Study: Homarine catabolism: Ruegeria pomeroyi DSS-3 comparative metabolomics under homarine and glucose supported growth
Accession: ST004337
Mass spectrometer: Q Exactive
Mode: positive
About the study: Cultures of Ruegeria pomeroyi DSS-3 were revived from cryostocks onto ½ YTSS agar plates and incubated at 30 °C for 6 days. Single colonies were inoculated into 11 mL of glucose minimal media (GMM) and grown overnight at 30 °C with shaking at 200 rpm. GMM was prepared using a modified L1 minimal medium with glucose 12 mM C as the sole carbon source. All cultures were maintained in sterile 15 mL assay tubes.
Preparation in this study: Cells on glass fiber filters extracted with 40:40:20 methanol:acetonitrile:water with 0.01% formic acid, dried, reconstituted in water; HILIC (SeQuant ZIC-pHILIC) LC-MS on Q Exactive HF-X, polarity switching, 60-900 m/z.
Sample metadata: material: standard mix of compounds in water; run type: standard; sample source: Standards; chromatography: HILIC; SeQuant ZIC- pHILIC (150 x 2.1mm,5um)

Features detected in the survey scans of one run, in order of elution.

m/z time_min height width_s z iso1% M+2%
104.0373 11.30 2.6e4 17 - - -
121.0628 11.30 2.2e4 15 - - -
256.2271 11.30 2.2e4 17 - - -
311.1020 11.30 2.2e4 10 - - -
441.1416 11.31 8.8e4 7 - - -
161.0922 11.31 5.3e4 9 - - -
183.0616 11.31 3.7e4 11 - - -
577.1586 11.31 3.7e4 10 - - -
106.0529 11.31 3.5e4 24 - - -
521.1058 11.31 3.3e4 13 - - -
198.1853 11.31 3.0e4 32 - - -
401.1167 11.31 2.2e4 16 - - -
184.0567 11.31 2.1e4 22 - - -
226.0378 11.31 1.9e4 11 - - -
261.1015 11.33 4.3e4 13 - - -
251.1238 11.33 4.3e4 13 - - -
226.1802 11.33 3.9e4 33 - - -
294.0934 11.33 3.9e4 21 - - -
274.0595 11.33 3.1e4 14 - - -
244.0752 11.33 2.7e4 14 - - -
231.0935 11.34 9.2e4 13 - - -
217.1295 11.34 6.9e4 10 - - -
198.1237 11.34 6.0e4 17 - - -
124.0588 11.34 3.0e4 21 - - -
315.3007 11.34 2.5e4 70 - - -
199.1806 11.34 2.2e4 37 - - -
155.1179 11.34 2.1e4 15 - - -
420.3318 11.34 1.9e4 23 - - -
764.0757 11.34 1.9e4 19 - - -
141.0005 11.36 7.6e4 17 - - -
248.1241 11.36 5.1e4 21 - - -
708.0730 11.36 3.5e4 19 - - -
95.0496 11.36 2.8e4 53 - - -
246.0909 11.36 2.7e4 16 - - -
184.0904 11.36 2.6e4 16 - - -
246.1101 11.36 2.3e4 11 - - -
153.0909 11.36 2.2e4 16 - - -
98.9846 11.36 1.9e4 24 - - -
154.1339 11.36 1.9e4 20 - - -
113.0713 11.37 1.1e5 16 - - -
